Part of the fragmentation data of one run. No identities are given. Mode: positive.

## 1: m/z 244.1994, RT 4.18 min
[120.0854 = 184; 121.0995 = 110; 125.0069 = 210; 125.0937 = 205; 126.0884 = 242; 127.0735 = 152; 128.0603 = 237; 150.1196 = 231; 152.0889 = 195; 163.9219 = 310; 183.1336 = 310; 187.0268 = 189; 198.1728 = 258; 198.1924 = 195; 204.9821 = 168; 208.1714 = 205; 209.1661 = 174; 210.1228 = 205; 217.1152 = 263; 218.0957 = 231; 226.1819 = 999; 227.1794 = 200]

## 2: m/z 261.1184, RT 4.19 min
[171.0924 = 629; 171.1966 = 338; 175.8049 = 403; 177.1267 = 629; 183.0313 = 725; 183.2171 = 516; 195.1142 = 596; 214.0585 = 870; 222.9009 = 500; 225.1361 = 516; 225.1946 = 999; 255.8970 = 564; 259.1354 = 709]

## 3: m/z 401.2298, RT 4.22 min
[123.0454 = 661; 137.0524 = 691; 143.1126 = 829; 145.0188 = 707; 151.0795 = 707; 158.0964 = 768; 160.0291 = 999; 171.0976 = 952; 172.1431 = 753; 177.0870 = 691; 191.0766 = 783; 223.1356 = 983; 267.0925 = 783; 306.1050 = 738; 325.1029 = 615; 348.1843 = 691; 352.0795 = 707; 360.1199 = 691; 365.1870 = 738; 365.2589 = 676; 385.2663 = 922; 399.3301 = 799]

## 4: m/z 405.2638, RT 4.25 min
[123.0786 = 337; 143.0865 = 264; 143.1103 = 288; 155.0732 = 264; 189.1121 = 349; 199.1266 = 270; 217.1373 = 570; 219.0992 = 264; 227.1259 = 270; 245.1409 = 331; 246.1356 = 306; 265.1091 = 337; 273.0417 = 264; 313.2178 = 264; 323.1575 = 294; 345.1385 = 264; 369.2210 = 282; 370.1097 = 264; 387.2324 = 999; 388.2345 = 472; 402.7058 = 337; 403.1674 = 270]

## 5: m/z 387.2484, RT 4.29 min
[95.0887 = 717; 102.0505 = 666; 103.0582 = 781; 110.0689 = 512; 123.0157 = 577; 171.1029 = 538; 181.0551 = 627; 187.0297 = 564; 217.0362 = 666; 270.1686 = 525; 279.8048 = 564; 293.2042 = 666; 306.0808 = 717; 309.3239 = 538; 338.1166 = 577; 344.1337 = 602; 349.2278 = 717; 355.2084 = 666; 367.2209 = 525; 369.2328 = 627; 371.1979 = 512; 385.1198 = 999]

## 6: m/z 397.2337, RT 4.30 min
[150.9988 = 613; 153.0625 = 773; 162.0698 = 559; 177.0473 = 599; 247.0888 = 559; 249.0385 = 733; 258.2264 = 599; 261.1191 = 693; 267.0894 = 680; 274.0885 = 626; 323.1432 = 626; 349.0502 = 680; 349.1953 = 599; 353.0064 = 853; 361.1973 = 573; 377.2654 = 786; 379.2782 = 986; 381.3080 = 626; 387.1517 = 626; 395.2011 = 999; 395.2354 = 626; 395.2642 = 680]

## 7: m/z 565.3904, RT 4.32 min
[133.0859 = 459; 146.0950 = 325; 155.1006 = 331; 168.1068 = 354; 177.1093 = 616; 199.1273 = 465; 212.1327 = 302; 235.0695 = 320; 265.1597 = 604; 297.1980 = 325; 307.1716 = 308; 317.1928 = 331; 321.1679 = 337; 342.0620 = 331; 342.1945 = 314; 401.7520 = 383; 523.1401 = 314; 545.8125 = 354; 556.0706 = 349; 559.5300 = 314; 563.2775 = 505; 563.3586 = 999]

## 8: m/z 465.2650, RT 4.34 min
[107.0726 = 469; 132.0091 = 398; 171.9736 = 398; 177.0951 = 389; 232.1253 = 424; 259.0940 = 513; 259.1292 = 451; 264.1413 = 610; 265.1287 = 460; 266.1018 = 460; 280.9547 = 424; 320.2272 = 460; 333.1691 = 371; 335.2101 = 539; 337.2354 = 486; 359.2221 = 424; 395.1736 = 469; 427.2431 = 407; 447.2166 = 398; 460.1623 = 504; 462.2651 = 513; 463.2614 = 999]

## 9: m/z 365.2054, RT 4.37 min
[123.0412 = 500; 167.0623 = 999; 168.0734 = 651; 174.0730 = 560; 179.0311 = 605; 231.0774 = 696; 237.0909 = 696; 249.1392 = 515; 250.1517 = 575; 251.1253 = 636; 265.1482 = 545; 273.8910 = 878; 288.9027 = 818; 298.1219 = 848; 299.1639 = 590; 310.0667 = 560; 314.2227 = 484; 318.2466 = 590; 325.2612 = 620; 347.1828 = 620; 349.1658 = 530; 363.2116 = 515]

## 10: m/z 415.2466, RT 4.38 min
[92.0588 = 535; 107.0870 = 494; 119.0498 = 453; 123.0765 = 463; 159.0490 = 556; 171.1020 = 680; 178.0685 = 751; 191.0593 = 525; 191.0824 = 494; 203.0665 = 525; 227.1252 = 999; 245.1533 = 463; 267.0149 = 474; 270.0838 = 443; 307.1580 = 577; 317.1400 = 597; 335.2102 = 453; 354.9913 = 443; 355.1675 = 566; 377.2306 = 443; 397.2182 = 855; 413.1691 = 505]

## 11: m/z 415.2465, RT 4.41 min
[97.1021 = 754; 123.0766 = 771; 151.0406 = 754; 167.0662 = 754; 181.0440 = 754; 189.1151 = 806; 195.1423 = 824; 206.1296 = 789; 211.1486 = 964; 227.1279 = 964; 233.0846 = 876; 236.8398 = 999; 261.1452 = 841; 277.0025 = 824; 295.1537 = 806; 316.0352 = 964; 317.0905 = 859; 321.1897 = 981; 359.2525 = 894; 363.1369 = 929; 370.1677 = 771; 392.1768 = 859]

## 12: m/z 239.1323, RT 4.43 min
[80.9442 = 616; 103.0583 = 783; 111.0441 = 650; 139.0777 = 500; 139.1129 = 750; 141.0892 = 500; 163.0742 = 683; 164.0802 = 616; 179.1110 = 766; 179.9377 = 683; 185.1133 = 500; 187.9619 = 716; 189.0412 = 516; 191.0219 = 783; 219.0288 = 833; 219.1122 = 816; 221.0391 = 583; 223.1300 = 616; 228.0853 = 999; 235.7782 = 666; 237.1067 = 683; 237.1492 = 583]

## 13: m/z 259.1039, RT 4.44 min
[98.0280 = 881; 100.9659 = 610; 127.1141 = 576; 135.0863 = 678; 149.1242 = 711; 154.0010 = 610; 171.0978 = 711; 174.9591 = 593; 174.9933 = 914; 183.0692 = 779; 188.0807 = 999; 201.1878 = 711; 223.1806 = 643; 236.0930 = 423; 257.2490 = 711]

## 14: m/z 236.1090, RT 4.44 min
[105.0395 = 944; 118.9890 = 744; 131.0004 = 762; 133.0309 = 526; 137.0945 = 872; 147.0077 = 726; 149.0659 = 999; 163.0672 = 854; 173.0113 = 744; 183.0342 = 762; 191.0137 = 817; 191.0357 = 436; 193.1485 = 236; 195.1061 = 890; 197.1826 = 690; 206.0610 = 762; 215.0823 = 835; 217.1331 = 581; 219.0140 = 418; 233.0693 = 726]

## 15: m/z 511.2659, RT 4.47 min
[110.0689 = 785; 111.0104 = 685; 113.0558 = 671; 144.0780 = 828; 150.1392 = 813; 173.0923 = 628; 183.0313 = 941; 195.0864 = 713; 207.0819 = 656; 248.0815 = 614; 249.1955 = 614; 284.1928 = 642; 286.1790 = 799; 295.1566 = 599; 327.0760 = 642; 349.1803 = 971; 393.2529 = 628; 396.1827 = 771; 420.2415 = 813; 493.3959 = 885; 509.2589 = 742; 509.3028 = 999]

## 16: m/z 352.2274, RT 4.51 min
[93.0717 = 534; 105.0701 = 827; 108.0592 = 655; 170.7882 = 913; 171.0406 = 810; 197.0261 = 689; 215.1319 = 655; 227.0654 = 758; 237.1860 = 913; 251.0843 = 517; 253.8956 = 655; 261.9884 = 707; 269.1655 = 792; 273.1538 = 655; 278.1796 = 655; 281.0548 = 672; 313.1759 = 741; 321.1468 = 999; 333.2891 = 707; 350.2040 = 707; 350.3085 = 500; 350.4091 = 482]

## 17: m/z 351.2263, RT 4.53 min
[98.9860 = 532; 128.0651 = 514; 137.1366 = 364; 151.0994 = 345; 168.0916 = 364; 175.1119 = 439; 196.9285 = 392; 208.0715 = 457; 211.0706 = 327; 218.1668 = 364; 228.1133 = 560; 229.2720 = 476; 233.1120 = 420; 239.2195 = 345; 267.2362 = 532; 270.1003 = 373; 273.1046 = 551; 292.1118 = 542; 306.0639 = 373; 313.3134 = 448; 335.1886 = 373; 349.2023 = 999]

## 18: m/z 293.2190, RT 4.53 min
[135.1142 = 689; 142.1242 = 534; 160.1292 = 999; 161.1315 = 603; 171.1136 = 689; 194.0929 = 603; 230.9899 = 603; 235.0790 = 534; 235.1309 = 844; 241.0699 = 844; 254.1876 = 448; 256.1236 = 793; 275.1575 = 672; 277.2180 = 448]

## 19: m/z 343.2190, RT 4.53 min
[109.0650 = 525; 135.0795 = 448; 174.1205 = 474; 179.0392 = 474; 205.0624 = 564; 207.1424 = 576; 237.0758 = 576; 240.2302 = 435; 259.0302 = 423; 261.1838 = 474; 267.1549 = 564; 271.2201 = 653; 273.1935 = 461; 279.1964 = 384; 293.2183 = 448; 310.2372 = 538; 311.2069 = 410; 316.3574 = 487; 324.2036 = 717; 325.1998 = 999; 328.2546 = 602; 341.1852 = 628]

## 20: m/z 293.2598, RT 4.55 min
[105.0355 = 830; 107.0459 = 676; 118.9890 = 630; 142.1217 = 768; 147.0777 = 599; 151.0357 = 507; 160.1344 = 999; 161.9813 = 553; 164.1236 = 830; 180.1353 = 645; 181.1276 = 507; 218.1255 = 615; 228.1583 = 507; 271.0397 = 676; 273.1440 = 630; 273.1834 = 307; 276.1453 = 738; 277.2211 = 753; 284.7570 = 738; 287.0554 = 430; 291.0751 = 630; 291.2042 = 415]

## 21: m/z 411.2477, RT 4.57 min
[97.0667 = 530; 127.0714 = 579; 165.1295 = 518; 191.1428 = 604; 205.1163 = 629; 210.1086 = 629; 218.2723 = 555; 233.9876 = 567; 237.1000 = 530; 240.1570 = 813; 241.1067 = 530; 249.2899 = 616; 251.1630 = 555; 271.1378 = 666; 292.1931 = 629; 309.3485 = 764; 319.1916 = 616; 359.6634 = 690; 374.1954 = 579; 391.2389 = 505; 409.2164 = 777; 409.2494 = 999]

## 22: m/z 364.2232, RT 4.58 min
[118.9889 = 512; 149.0269 = 573; 167.0660 = 414; 196.2223 = 451; 215.1317 = 451; 230.1193 = 463; 231.1469 = 451; 233.1907 = 682; 236.0928 = 634; 270.9248 = 439; 275.0845 = 475; 275.1406 = 463; 303.0592 = 487; 303.6693 = 560; 316.2224 = 609; 320.1950 = 475; 326.0907 = 536; 345.1239 = 536; 349.1953 = 585; 357.7750 = 524; 362.2056 = 999; 362.2458 = 524]

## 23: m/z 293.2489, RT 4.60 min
[104.1419 = 259; 121.0974 = 233; 125.9723 = 243; 142.1206 = 471; 151.0453 = 135; 160.1269 = 243; 161.0151 = 129; 162.0572 = 259; 167.1431 = 181; 180.9076 = 269; 187.0678 = 145; 188.1555 = 176; 196.1191 = 264; 235.0451 = 212; 235.1306 = 197; 271.1443 = 212; 273.2126 = 238; 274.2236 = 212; 277.1413 = 254; 277.2175 = 181; 291.1463 = 207; 293.2448 = 999]

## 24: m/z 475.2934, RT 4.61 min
[133.0285 = 726; 190.0685 = 757; 210.1259 = 666; 219.1022 = 771; 265.1739 = 999; 270.1064 = 802; 289.1765 = 787; 289.3289 = 968; 294.1148 = 651; 307.1263 = 787; 321.1501 = 802; 401.1379 = 696; 413.0757 = 802; 415.1938 = 636; 418.9534 = 711; 424.2452 = 741; 457.2519 = 696; 466.7686 = 741; 472.2019 = 666; 472.7210 = 711; 472.9417 = 681; 473.2544 = 681]

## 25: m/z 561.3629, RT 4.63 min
[102.0707 = 738; 128.0717 = 488; 143.1056 = 999; 213.1151 = 556; 222.1263 = 659; 232.1313 = 704; 249.1423 = 590; 250.1831 = 488; 256.1616 = 601; 267.1188 = 579; 310.0912 = 534; 319.1454 = 534; 360.8761 = 624; 381.1644 = 545; 400.0984 = 579; 400.7157 = 579; 402.1791 = 511; 449.2821 = 568; 452.1373 = 545; 486.0985 = 568; 509.4299 = 670; 559.2877 = 624]

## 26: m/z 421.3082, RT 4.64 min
[123.0478 = 441; 143.8637 = 715; 181.0445 = 412; 189.1232 = 363; 207.1394 = 402; 249.1360 = 421; 333.0566 = 412; 339.7143 = 382; 355.1150 = 431; 358.9431 = 363; 362.1400 = 470; 376.2035 = 402; 389.1517 = 402; 398.1623 = 558; 417.8912 = 529; 419.1585 = 539; 419.2336 = 999; 419.2443 = 686; 419.2620 = 558; 419.3019 = 842; 419.3360 = 412; 419.7280 = 588]

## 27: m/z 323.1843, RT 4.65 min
[162.1358 = 327; 201.9111 = 430; 214.7817 = 439; 221.1190 = 373; 236.8244 = 205; 262.8943 = 261; 263.1220 = 458; 263.1590 = 373; 265.1450 = 411; 267.1319 = 205; 271.2362 = 261; 280.0681 = 355; 283.0502 = 345; 285.2751 = 392; 287.9867 = 196; 289.1362 = 224; 289.1720 = 327; 293.1704 = 458; 305.1765 = 355; 308.1528 = 121; 321.1713 = 999; 321.2323 = 159]

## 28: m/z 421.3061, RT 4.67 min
[99.0810 = 999; 135.0771 = 600; 141.9937 = 733; 151.1042 = 749; 158.9637 = 616; 163.0291 = 800; 206.0953 = 616; 239.1240 = 900; 276.1387 = 649; 285.2107 = 600; 307.1545 = 699; 320.1633 = 716; 333.1984 = 800; 343.1859 = 783; 361.1524 = 616; 380.6947 = 800; 385.2514 = 699; 386.2716 = 766; 387.1992 = 866; 405.2865 = 849; 419.1630 = 716; 419.2555 = 633]

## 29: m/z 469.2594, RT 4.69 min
[135.1186 = 367; 161.0909 = 468; 166.0745 = 550; 207.1020 = 394; 207.1392 = 367; 240.2360 = 394; 249.1045 = 468; 265.0897 = 367; 283.1705 = 376; 285.1667 = 376; 315.2323 = 358; 319.1560 = 413; 323.0574 = 394; 347.1752 = 532; 353.0326 = 422; 368.1560 = 367; 371.1443 = 358; 374.3719 = 413; 451.1898 = 449; 463.0568 = 504; 467.1987 = 504; 467.2609 = 999]

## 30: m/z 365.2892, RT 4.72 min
[97.1000 = 421; 126.1554 = 467; 195.1253 = 541; 220.0516 = 348; 223.1505 = 394; 245.1249 = 678; 257.1943 = 357; 262.2140 = 999; 282.2267 = 421; 283.1602 = 477; 284.0450 = 367; 307.2669 = 669; 308.2781 = 440; 321.2854 = 403; 328.1421 = 431; 329.1740 = 348; 330.2545 = 403; 349.2025 = 477; 357.9855 = 357; 358.1662 = 431; 362.2682 = 376; 363.1362 = 385]

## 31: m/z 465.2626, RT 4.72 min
[132.1164 = 505; 183.1039 = 541; 211.1193 = 541; 231.9977 = 457; 249.1074 = 686; 250.1954 = 469; 263.1230 = 457; 263.1553 = 481; 265.1543 = 505; 265.9391 = 710; 285.0119 = 469; 339.1308 = 517; 340.1247 = 469; 347.1786 = 602; 365.2669 = 481; 382.9845 = 457; 391.1638 = 602; 429.2482 = 590; 431.1535 = 710; 446.2149 = 481; 463.2688 = 999; 463.6861 = 590]

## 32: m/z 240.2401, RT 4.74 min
[123.1183 = 568; 146.9930 = 607; 183.0905 = 705; 185.1076 = 725; 186.9888 = 784; 194.0787 = 979; 194.1369 = 999; 195.1364 = 627; 195.1781 = 960; 221.1453 = 843; 223.1654 = 862; 224.2012 = 862; 228.0948 = 823; 238.1275 = 647]

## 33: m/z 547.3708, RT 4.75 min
[245.1623 = 460; 260.9550 = 558; 263.1295 = 509; 265.1608 = 509; 277.1776 = 460; 279.0628 = 460; 281.0878 = 558; 283.1670 = 480; 355.1130 = 999; 415.2342 = 588; 423.0161 = 548; 433.2215 = 607; 438.2424 = 490; 450.1501 = 500; 456.1022 = 480; 484.9227 = 509; 500.1513 = 480; 514.6713 = 500; 515.1636 = 509; 526.4816 = 490; 544.3207 = 725; 545.2891 = 460]

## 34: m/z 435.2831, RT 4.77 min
[188.0079 = 642; 206.0577 = 592; 245.1404 = 481; 256.0624 = 530; 259.1672 = 642; 275.2096 = 469; 277.1974 = 506; 281.2245 = 493; 291.1628 = 493; 298.1797 = 678; 307.2236 = 481; 313.9506 = 469; 318.1751 = 444; 333.2158 = 567; 361.1894 = 444; 375.1960 = 457; 398.2251 = 457; 401.2093 = 444; 415.2462 = 691; 417.2804 = 962; 433.2130 = 974; 433.2545 = 999]

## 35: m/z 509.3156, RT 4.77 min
[123.0454 = 378; 125.0981 = 407; 163.1126 = 378; 241.1373 = 369; 252.1035 = 437; 267.0859 = 437; 299.2151 = 427; 305.1898 = 572; 335.1331 = 378; 401.2690 = 388; 405.2896 = 466; 409.3020 = 427; 447.0181 = 398; 465.2644 = 446; 467.2368 = 407; 471.3152 = 417; 477.2685 = 495; 500.2401 = 475; 500.7744 = 456; 506.2879 = 466; 507.2505 = 999; 507.3100 = 456]

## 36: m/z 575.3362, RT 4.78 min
[135.0097 = 772; 157.0845 = 651; 168.1092 = 666; 177.1054 = 923; 187.0459 = 666; 227.1699 = 636; 273.0612 = 863; 274.0750 = 787; 276.0587 = 681; 279.8412 = 817; 319.1094 = 696; 321.1996 = 772; 361.1931 = 696; 439.2343 = 651; 466.7294 = 742; 492.6885 = 666; 511.3220 = 999; 511.5290 = 847; 537.3088 = 681; 557.3143 = 726; 557.3685 = 666; 573.2962 = 953]

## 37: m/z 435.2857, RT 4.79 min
[123.1139 = 857; 161.0958 = 698; 222.0786 = 682; 223.1268 = 619; 228.2361 = 603; 234.0849 = 682; 239.1205 = 825; 245.1417 = 999; 265.1447 = 650; 273.0877 = 762; 304.0091 = 746; 335.2039 = 872; 345.1976 = 650; 356.1842 = 730; 377.2267 = 603; 382.2100 = 650; 399.1631 = 603; 415.2617 = 619; 415.2881 = 666; 419.3525 = 682; 433.1744 = 746; 433.2459 = 888]

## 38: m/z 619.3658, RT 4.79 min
[163.0568 = 484; 171.1393 = 579; 235.1030 = 526; 243.1535 = 463; 351.2017 = 473; 360.2182 = 463; 361.2463 = 536; 368.8664 = 536; 399.0598 = 558; 413.2131 = 473; 415.2302 = 999; 433.2489 = 505; 488.9411 = 558; 516.4564 = 610; 550.5510 = 683; 572.3362 = 484; 575.3540 = 463; 583.2991 = 725; 601.3049 = 852; 611.7875 = 473; 617.2865 = 810; 619.3707 = 883]

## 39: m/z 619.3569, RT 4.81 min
[102.0664 = 242; 193.0900 = 310; 201.1224 = 267; 204.0968 = 238; 265.9584 = 271; 285.1595 = 267; 307.1851 = 233; 363.6671 = 257; 375.2140 = 296; 384.2471 = 238; 416.2338 = 247; 437.2052 = 252; 450.3439 = 242; 516.4241 = 238; 537.5438 = 330; 593.1903 = 247; 609.3919 = 238; 612.3727 = 262; 617.3289 = 635; 617.3649 = 587; 617.4032 = 233; 619.3632 = 999]

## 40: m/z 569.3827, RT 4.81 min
[145.0247 = 687; 177.0524 = 674; 191.1012 = 574; 192.0847 = 525; 209.0825 = 612; 227.1638 = 599; 308.1591 = 625; 317.2172 = 537; 325.1108 = 549; 339.1305 = 525; 381.1131 = 737; 386.2823 = 537; 419.2135 = 637; 426.7816 = 612; 495.3024 = 649; 514.2285 = 687; 515.8635 = 549; 527.1252 = 562; 534.3325 = 574; 565.3790 = 562; 566.3678 = 725; 567.3240 = 999]

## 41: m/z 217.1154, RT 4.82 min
[102.9712 = 726; 128.9852 = 708; 160.0818 = 962; 174.9898 = 708; 177.0974 = 999; 178.0734 = 890; 194.1419 = 672]

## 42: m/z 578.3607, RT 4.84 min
[147.1111 = 432; 227.1066 = 432; 265.1085 = 628; 293.1320 = 505; 295.1502 = 515; 338.0683 = 432; 347.1706 = 432; 361.1913 = 505; 385.2540 = 484; 391.2576 = 505; 403.2963 = 474; 423.2774 = 999; 447.2869 = 587; 463.2756 = 638; 477.2242 = 535; 521.3015 = 463; 527.7007 = 608; 559.3027 = 453; 561.3303 = 484; 575.2985 = 453; 575.3530 = 700; 576.6903 = 484]

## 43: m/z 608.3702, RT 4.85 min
[125.0957 = 963; 148.0467 = 857; 212.9824 = 910; 247.0820 = 946; 277.1772 = 767; 277.2103 = 910; 285.1660 = 910; 293.1831 = 821; 337.1961 = 767; 338.0317 = 857; 356.1197 = 803; 436.2483 = 821; 455.2560 = 803; 460.2335 = 785; 469.0836 = 857; 511.1819 = 981; 549.7051 = 875; 563.2444 = 999; 587.4310 = 963; 593.3692 = 803; 604.7184 = 928; 605.3932 = 785]

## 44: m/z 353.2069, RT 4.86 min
[104.1276 = 362; 107.0827 = 500; 125.0247 = 400; 128.0783 = 612; 167.1121 = 425; 171.0976 = 500; 183.0986 = 500; 219.0638 = 412; 222.1097 = 474; 224.1028 = 449; 225.0482 = 487; 227.0590 = 587; 245.1093 = 537; 273.1468 = 362; 274.1476 = 562; 284.1054 = 650; 293.1631 = 449; 295.1121 = 537; 295.1462 = 724; 310.0562 = 462; 310.1504 = 400; 351.2139 = 999]

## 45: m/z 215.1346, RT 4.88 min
[105.0557 = 980; 110.0333 = 980; 117.0732 = 592; 125.9276 = 796; 141.8322 = 814; 154.1181 = 574; 167.1045 = 703; 177.0314 = 980; 182.1143 = 684; 195.0920 = 148; 199.0030 = 537; 211.0141 = 999]

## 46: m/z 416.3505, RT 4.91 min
[118.0845 = 999; 133.1019 = 417; 156.9825 = 725; 158.0563 = 384; 202.0889 = 373; 213.1308 = 505; 222.1556 = 527; 245.0718 = 483; 260.2641 = 417; 261.0320 = 571; 274.1475 = 725; 335.2314 = 483; 337.1341 = 560; 353.2454 = 516; 356.0826 = 516; 369.1682 = 439; 370.1975 = 516; 377.2032 = 395; 382.0930 = 483; 399.3458 = 417; 400.2412 = 428; 414.2531 = 461]

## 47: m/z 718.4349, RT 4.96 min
[133.0675 = 302; 133.1134 = 302; 227.1280 = 657; 281.1712 = 315; 305.1205 = 322; 305.1587 = 382; 310.2450 = 322; 475.2771 = 308; 543.2625 = 315; 606.4973 = 329; 635.7489 = 315; 667.4673 = 308; 685.1987 = 416; 686.4026 = 322; 707.3856 = 355; 709.9233 = 556; 715.6404 = 362; 715.9222 = 396; 716.0184 = 376; 716.3785 = 449; 716.4316 = 999; 716.8401 = 389]

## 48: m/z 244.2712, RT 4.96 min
[135.0005 = 407; 160.9468 = 758; 183.1013 = 758; 209.0942 = 999; 219.1345 = 888; 242.2791 = 536]

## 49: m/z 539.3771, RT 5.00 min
[139.1127 = 336; 171.0482 = 327; 171.1367 = 327; 177.0499 = 327; 227.1326 = 654; 235.1000 = 415; 250.1483 = 415; 304.2035 = 636; 352.2530 = 362; 381.1991 = 398; 392.8662 = 424; 395.1613 = 460; 417.2604 = 380; 479.2772 = 469; 488.3429 = 345; 490.8397 = 353; 507.4908 = 513; 514.9469 = 424; 516.2574 = 353; 523.3614 = 999; 536.2957 = 353; 537.3111 = 769]

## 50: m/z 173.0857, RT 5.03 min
[129.0712 = 955; 131.9974 = 999; 133.9296 = 608; 155.9789 = 304; 161.1007 = 413]

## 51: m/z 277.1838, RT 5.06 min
[123.0785 = 904; 123.1182 = 999; 155.0880 = 942; 169.0911 = 886; 182.0658 = 283; 193.1508 = 679; 194.1257 = 641; 203.1764 = 886; 211.9876 = 622; 215.1460 = 980; 219.0666 = 697; 221.1869 = 679; 222.0577 = 754; 223.1801 = 754; 233.9842 = 641; 236.1445 = 716; 254.0695 = 659; 261.1831 = 584; 263.2940 = 94; 270.7639 = 924; 275.1303 = 942; 275.1699 = 980]

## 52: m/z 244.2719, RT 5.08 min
[101.9459 = 613; 169.0860 = 683; 183.1282 = 649; 198.7728 = 771; 207.0903 = 999; 213.8316 = 298; 225.1408 = 719; 225.2632 = 140; 225.9418 = 894; 227.1430 = 701; 229.1389 = 263; 236.1140 = 421; 242.1985 = 771]

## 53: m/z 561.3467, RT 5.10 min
[137.1014 = 415; 157.0822 = 369; 213.0352 = 377; 231.1105 = 415; 244.1259 = 354; 245.1312 = 354; 251.0179 = 384; 251.0967 = 430; 263.1556 = 400; 338.3326 = 338; 346.8156 = 446; 359.2068 = 377; 359.9805 = 354; 384.3063 = 400; 419.3079 = 369; 475.1126 = 346; 532.3387 = 346; 540.6360 = 461; 543.2968 = 492; 558.3191 = 384; 559.2460 = 469; 559.3186 = 999]

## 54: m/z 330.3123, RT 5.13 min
[100.9318 = 923; 109.0524 = 999; 166.1413 = 735; 211.1398 = 792; 216.0991 = 848; 223.0646 = 528; 223.0973 = 754; 233.0480 = 584; 254.1239 = 679; 265.2195 = 245; 271.1084 = 565; 275.7584 = 471; 277.1349 = 641; 289.1598 = 528; 293.2147 = 867; 303.6764 = 848; 311.1821 = 603]

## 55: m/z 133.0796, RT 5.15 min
[105.0516 = 830; 111.0231 = 999; 113.9589 = 830; 113.9738 = 593; 118.0524 = 898; 127.9590 = 711; 131.0594 = 660; 131.0777 = 152]

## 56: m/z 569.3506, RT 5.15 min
[135.0815 = 520; 161.0604 = 448; 174.1017 = 448; 185.1157 = 459; 195.1003 = 479; 245.1405 = 530; 267.1478 = 540; 303.0867 = 387; 323.1036 = 489; 359.2367 = 459; 391.1126 = 408; 417.1464 = 408; 435.2394 = 438; 473.2747 = 438; 478.0100 = 540; 499.3060 = 571; 501.2067 = 418; 531.2919 = 530; 534.3422 = 459; 540.7327 = 469; 555.2820 = 387; 567.3467 = 999]

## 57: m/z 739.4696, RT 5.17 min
[108.0443 = 696; 119.0865 = 727; 122.0694 = 863; 131.0845 = 711; 146.0342 = 878; 156.9498 = 635; 177.0948 = 681; 305.1964 = 651; 336.2196 = 847; 413.2977 = 742; 426.2721 = 666; 431.2129 = 727; 431.2625 = 651; 437.2428 = 575; 471.2676 = 635; 496.8229 = 802; 500.4893 = 878; 595.3223 = 742; 698.3154 = 817; 707.1946 = 681; 718.3684 = 772; 736.4100 = 999]

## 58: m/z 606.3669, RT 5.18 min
[123.0763 = 528; 201.0886 = 517; 267.1567 = 597; 305.1481 = 517; 336.1794 = 563; 341.2375 = 563; 349.1949 = 735; 357.8309 = 540; 388.8879 = 494; 407.7050 = 517; 423.1955 = 494; 432.2715 = 735; 435.2766 = 528; 453.2163 = 505; 512.9838 = 551; 517.3699 = 551; 535.3084 = 505; 571.3239 = 827; 588.3167 = 563; 589.3723 = 723; 603.0416 = 505; 603.3389 = 999]

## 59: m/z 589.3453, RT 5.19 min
[196.0912 = 196; 203.1077 = 262; 227.1269 = 768; 245.1347 = 321; 383.2057 = 584; 397.2216 = 423; 401.2166 = 999; 402.2156 = 290; 415.2313 = 372; 416.2440 = 255; 417.2355 = 227; 431.3703 = 208; 475.4464 = 208; 488.7299 = 243; 535.2932 = 317; 553.2932 = 466; 555.3040 = 231; 571.3244 = 584; 572.3216 = 259; 573.3204 = 286; 586.4292 = 227; 587.2897 = 478]

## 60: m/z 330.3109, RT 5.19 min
[98.9858 = 177; 103.8760 = 326; 106.0760 = 383; 111.0775 = 312; 125.0937 = 397; 128.0604 = 340; 155.1030 = 354; 171.0742 = 354; 192.0132 = 262; 197.1293 = 305; 211.1974 = 248; 213.7706 = 269; 264.2814 = 312; 270.2045 = 333; 286.0746 = 276; 293.1973 = 333; 294.2756 = 999; 295.2729 = 213; 296.8378 = 241; 302.2004 = 234; 302.3700 = 290; 312.2899 = 453]

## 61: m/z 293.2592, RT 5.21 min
[135.1162 = 207; 142.1300 = 318; 146.0728 = 318; 151.1162 = 414; 160.1332 = 999; 161.0528 = 185; 163.1127 = 333; 177.0552 = 141; 197.1404 = 348; 224.1475 = 326; 231.2586 = 252; 232.9596 = 207; 233.1510 = 266; 234.9626 = 274; 235.1701 = 363; 243.8988 = 326; 249.2174 = 126; 259.1770 = 229; 272.0953 = 377; 279.1559 = 229; 291.2012 = 303]

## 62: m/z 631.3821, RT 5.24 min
[95.0867 = 539; 125.1031 = 597; 135.1207 = 482; 189.1091 = 562; 227.1398 = 505; 263.9337 = 528; 289.1862 = 723; 291.1865 = 562; 323.3252 = 494; 369.2245 = 494; 370.2279 = 586; 385.1178 = 551; 441.2216 = 562; 444.2702 = 517; 458.2464 = 539; 555.2862 = 505; 555.3237 = 655; 575.3246 = 586; 584.9644 = 586; 628.3384 = 666; 628.3703 = 505; 629.4217 = 999]

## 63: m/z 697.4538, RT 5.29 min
[163.1128 = 756; 177.0924 = 585; 200.9365 = 728; 244.0637 = 671; 245.0690 = 671; 249.1390 = 628; 251.1598 = 599; 263.2136 = 728; 267.0764 = 614; 281.1613 = 828; 352.2253 = 714; 353.1971 = 542; 391.2113 = 628; 473.2966 = 571; 491.3161 = 557; 509.3249 = 685; 537.3323 = 557; 544.1492 = 742; 579.4621 = 657; 643.4752 = 671; 660.1711 = 728; 679.4204 = 999]

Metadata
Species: Homo sapiens
Instrument: maXis
Material: skin swab
Clinical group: healthy
Extract: ethanol-water (1:1)
Method: electrospray ionization (positive), C18 reverse phase, maXis Impact
Data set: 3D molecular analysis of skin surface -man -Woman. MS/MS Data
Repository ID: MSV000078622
